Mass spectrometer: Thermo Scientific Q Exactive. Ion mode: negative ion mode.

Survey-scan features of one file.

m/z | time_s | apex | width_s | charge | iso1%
241.001 | 214 | 2.1e4 | 38 | - | -
158.082 | 214 | 1.8e4 | 16 | - | -
159.102 | 214 | 1.7e4 | 9 | - | -
265.037 | 214 | 2.1e4 | 43 | - | -
389.038 | 214 | 4.3e4 | 3 | - | -
196.842 | 214 | 3.0e4 | 38 | - | -
134.973 | 215 | 4.8e4 | 44 | - | -
223.133 | 215 | 1.6e4 | 12 | - | -
220.178 | 215 | 2.3e4 | 42 | - | -
78.966 | 216 | 2.7e4 | 25 | - | -
145.051 | 216 | 2.2e4 | 14 | - | -
280.949 | 216 | 1.6e4 | 16 | - | -
227.041 | 216 | 1.7e4 | 5 | - | -
95.013 | 216 | 1.6e4 | 5 | - | -
94.951 | 217 | 4.1e4 | 7 | - | -
389.051 | 217 | 3.8e4 | 15 | - | -
118.976 | 217 | 3.3e4 | 7 | - | -
140.964 | 217 | 2.2e4 | 5 | - | -
178.962 | 217 | 1.8e4 | 17 | - | -
160.026 | 217 | 1.6e4 | 38 | - | -
417.588 | 217 | 1.7e4 | 4 | - | -
389.531 | 218 | 3.2e4 | 4 | - | -
112.988 | 219 | 6.1e4 | 179 | - | -
180.077 | 219 | 2.1e4 | 13 | - | -
219.175 | 219 | 1.2e5 | 49 | - | -
417.047 | 219 | 2.1e4 | 3 | - | -
155.026 | 221 | 6.1e4 | 242 | 1 | 18
183.983 | 221 | 1.6e4 | 12 | - | -
234.158 | 223 | 1.6e4 | 47 | - | -
74.024 | 223 | 1.7e4 | 21 | - | -
126.951 | 223 | 1.7e4 | 2 | - | -
222.107 | 224 | 2.1e4 | 45 | - | -
125.950 | 224 | 2.4e4 | 42 | - | -
211.882 | 224 | 2.9e4 | 31 | - | -
119.035 | 225 | 2.2e4 | 18 | - | -
141.923 | 226 | 2.0e4 | 56 | - | -
389.045 | 226 | 4.5e4 | 8 | 1 | 23
417.050 | 226 | 2.6e4 | 8 | - | -
111.947 | 226 | 1.7e4 | 43 | - | -
175.124 | 226 | 1.8e4 | 42 | - | -
